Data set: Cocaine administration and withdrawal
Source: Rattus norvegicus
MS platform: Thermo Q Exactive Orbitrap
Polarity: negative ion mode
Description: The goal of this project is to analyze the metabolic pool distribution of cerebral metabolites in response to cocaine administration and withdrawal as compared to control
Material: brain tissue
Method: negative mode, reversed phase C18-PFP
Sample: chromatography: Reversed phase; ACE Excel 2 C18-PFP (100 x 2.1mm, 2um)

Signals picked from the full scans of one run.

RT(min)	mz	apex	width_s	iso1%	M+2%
5.37	350.2	2.9e4	2	-	-
5.37	431.4	2.9e4	3	-	-
5.37	636.1	2.7e4	4	-	-
5.37	368.4	2.5e4	3	-	-
5.37	371.1	2.3e4	3	-	-
5.37	974.7	2.0e4	2	-	-
5.37	389.2	2.0e4	4	-	-
5.37	244.3	2.0e4	3	-	-
5.37	892.5	1.7e4	3	-	-
5.37	398.9	1.1e4	3	-	-
5.37	161.2	1.1e4	4	-	-
5.38	848.3	3.4e4	3	-	-
5.38	497.3	3.3e4	2	-	-
5.38	761.4	2.8e4	3	-	-
5.38	367.5	2.7e4	3	-	-
5.38	908.6	2.6e4	3	-	-
5.38	885.5	2.5e4	2	-	-
5.38	773.8	2.5e4	4	-	-
5.38	433.3	2.4e4	3	-	-
5.38	720.4	2.4e4	2	-	-
5.38	171.2	2.2e4	2	-	-
5.38	812.3	2.1e4	5	-	-
5.38	665.2	2.0e4	3	-	-
5.38	690.9	1.7e4	2	-	-
5.38	145.1	1.0e4	3	-	-
5.39	712.5	3.9e4	6	-	-
5.39	422.7	3.8e4	2	-	-
5.39	930.4	3.0e4	2	-	-
5.39	818.3	2.9e4	3	-	-
5.39	361.4	2.5e4	2	-	-
5.39	970.4	2.5e4	2	-	-
5.39	377.1	2.5e4	2	-	-
5.39	129.0	1.9e4	3	-	-
5.39	732.3	1.9e4	3	-	-
5.39	733.7	1.7e4	4	-	-
5.39	815.4	1.5e4	2	-	-
5.39	787.0	1.4e4	3	-	-
5.39	793.4	1.4e4	3	-	-
5.39	462.3	1.3e4	3	-	-
5.39	407.2	8.0e3	2	-	-
5.40	968.2	3.0e4	3	-	-
5.40	121.0	2.4e4	1	-	-
5.40	613.3	2.1e4	3	-	-
5.40	439.2	1.9e4	3	-	-
5.40	903.4	1.9e4	2	-	-
5.40	915.6	1.7e4	3	-	-
5.40	553.2	1.4e4	2	-	-
5.40	905.9	1.1e4	3	-	-
5.40	415.3	3.5e4	3	-	-
5.40	197.2	3.3e4	1	-	-
5.40	886.7	3.1e4	3	-	-
5.40	946.3	2.0e4	3	-	-
5.40	469.3	1.6e4	3	47	-
5.40	715.8	1.1e4	3	-	-
5.40	173.2	6.8e3	2	-	-
5.41	599.3	3.1e4	3	-	-
5.41	910.7	2.0e4	1	-	-
5.41	918.4	1.9e4	5	-	-
5.41	317.4	2.7e4	4	-	-
5.41	455.4	2.1e4	3	-	-
5.41	484.4	2.0e4	3	-	-
5.41	427.0	1.8e4	3	-	-
5.41	882.0	1.5e4	1	-	-
5.41	767.2	9.1e3	1	-	-
5.42	229.3	3.6e4	2	-	-
5.42	381.2	3.5e4	2	-	-
5.42	636.9	2.2e4	3	-	-
5.42	890.7	3.5e4	2	-	-
5.42	677.7	3.5e4	2	-	-
5.42	869.1	3.3e4	2	-	-
5.42	580.2	3.3e4	2	-	-
5.42	637.4	2.9e4	2	-	-
5.42	362.5	2.7e4	2	-	-
5.42	438.3	2.4e4	3	-	-
5.42	435.2	2.3e4	3	-	-
5.42	593.3	2.1e4	3	-	-
5.42	601.3	2.1e4	2	-	-
5.42	368.7	1.1e4	2	-	-
5.43	417.4	2.7e4	2	-	-
5.43	113.0	2.6e4	2	-	-
5.43	459.4	2.5e4	5	-	-
5.43	654.7	1.5e4	3	-	-
5.44	353.2	3.0e4	2	-	-
5.44	894.8	2.9e4	3	-	-
5.44	476.6	2.9e4	3	-	-
5.44	884.2	1.6e4	2	-	-
5.44	829.6	1.2e4	5	-	-
5.45	600.7	3.4e4	2	-	-
5.45	915.1	2.7e4	3	-	-
5.45	357.3	8.8e3	3	-	-
5.45	688.8	2.7e4	4	-	-
5.45	157.2	1.6e4	2	-	-
5.46	727.4	3.3e4	4	-	-
5.46	429.1	2.9e4	2	-	-
5.46	461.3	2.9e4	3	-	-
5.46	886.4	2.5e4	2	-	-
5.46	479.3	2.2e4	5	-	-
5.46	529.3	2.1e4	6	-	-
5.47	409.5	3.9e4	3	-	-
5.47	676.0	3.8e4	2	-	-
5.47	638.4	3.7e4	2	-	-
5.47	738.5	3.6e4	3	-	-
5.47	374.4	3.3e4	3	-	-
5.47	680.5	3.3e4	4	-	-
5.47	802.2	3.3e4	2	-	-
5.47	899.9	3.2e4	3	-	-
5.47	199.2	3.0e4	5	-	-
5.47	898.3	2.7e4	3	-	-
5.47	859.5	3.3e4	3	-	-
5.47	679.5	3.3e4	3	-	-
5.47	371.4	2.2e4	2	-	-
5.47	377.2	1.8e4	3	-	-
5.47	924.1	1.6e4	3	-	-
5.47	87.0	1.3e4	4	-	-
5.47	373.9	1.1e4	3	-	-
5.48	894.5	3.8e4	3	-	-
5.48	627.6	3.1e4	2	-	-
5.48	121.1	3.0e4	2	-	-
5.48	404.5	1.7e4	2	-	-
5.48	376.4	1.5e4	2	-	-
5.48	846.4	9.1e3	5	-	-
5.48	335.1	2.0e4	2	-	-
5.48	974.6	1.9e4	4	-	-
5.48	317.2	1.1e4	4	-	-
5.48	643.7	1.0e4	2	-	-
5.49	277.3	3.8e4	8	-	-
5.49	314.7	3.5e4	3	-	-
5.49	299.3	3.0e4	2	27	-
5.49	398.9	2.6e4	2	-	-
5.49	324.3	2.5e4	2	-	-
5.49	816.9	2.3e4	4	-	-
5.49	923.1	2.2e4	4	-	-
5.49	699.6	2.2e4	4	-	-
5.49	89.0	1.9e4	4	-	-
5.49	803.6	1.9e4	2	-	-
5.49	825.2	1.8e4	4	-	-
5.49	417.4	1.8e4	2	-	-
5.49	278.3	1.6e4	4	-	-
5.49	654.4	1.4e4	4	-	-
5.49	971.1	1.4e4	2	-	-
5.49	323.4	1.1e4	2	-	-
5.50	301.4	3.9e4	2	-	-
5.50	311.3	2.1e4	5	-	-
5.50	712.0	1.6e4	3	-	-
5.50	505.5	1.6e4	2	-	-
5.50	797.0	1.3e4	2	-	-
5.50	93.0	1.3e4	8	-	-
5.50	261.2	1.1e4	2	-	-
5.50	934.5	7.0e3	3	-	-
5.51	849.5	3.6e4	3	54	-
5.51	655.3	2.0e4	5	-	-
5.51	651.4	2.0e4	2	-	-
5.51	393.3	1.8e4	3	-	-
5.51	355.2	1.6e4	5	-	-
5.51	631.6	1.4e4	2	-	-
5.51	703.5	1.0e4	6	-	-
5.51	766.2	9.4e3	3	-	-
5.51	932.2	8.2e3	4	-	-
5.51	692.5	7.9e3	2	-	-
5.51	792.8	7.9e3	5	-	-
5.51	735.5	7.7e3	5	-	-
5.51	976.9	7.4e3	2	-	-
5.51	793.7	7.2e3	2	-	-
5.51	989.2	6.9e3	3	-	-
5.51	891.2	2.3e4	2	-	-
5.51	944.4	1.4e4	5	-	-
5.51	577.4	1.4e4	3	-	-
5.51	709.6	9.1e3	5	-	-
5.51	197.1	9.0e3	6	-	-
5.51	745.3	8.8e3	2	-	-
5.51	480.5	6.8e3	2	-	-
5.51	472.2	6.6e3	2	-	-
5.51	169.1	6.4e3	6	-	-
5.51	626.5	6.4e3	2	-	-
5.52	902.3	2.6e4	6	-	-
5.52	501.4	2.4e4	1	-	-
5.52	221.2	2.4e4	3	-	-
5.52	383.4	2.2e4	2	-	-
5.52	995.7	1.3e4	2	-	-
5.52	164.1	1.1e4	2	-	-
5.52	966.7	7.3e3	2	-	-
5.52	506.6	7.0e3	2	-	-
5.52	695.7	6.6e3	5	-	-
5.52	821.2	6.0e3	3	-	-
5.52	440.5	5.8e3	2	-	-
5.52	673.4	1.4e4	4	-	-
5.52	380.4	1.2e4	1	-	-
5.52	864.9	1.2e4	4	-	-
5.52	397.6	1.2e4	4	-	-
5.52	360.4	1.2e4	2	-	-
5.52	841.9	1.2e4	2	-	-
5.52	957.9	1.1e4	4	-	-
5.52	581.1	1.1e4	4	-	-
5.52	729.3	1.0e4	4	-	-
5.52	911.8	9.9e3	2	-	-
5.52	907.5	9.4e3	4	-	-
5.52	964.0	8.3e3	3	-	-
5.52	705.6	7.1e3	4	-	-
5.52	620.3	6.5e3	4	-	-
5.52	534.9	6.5e3	3	-	-
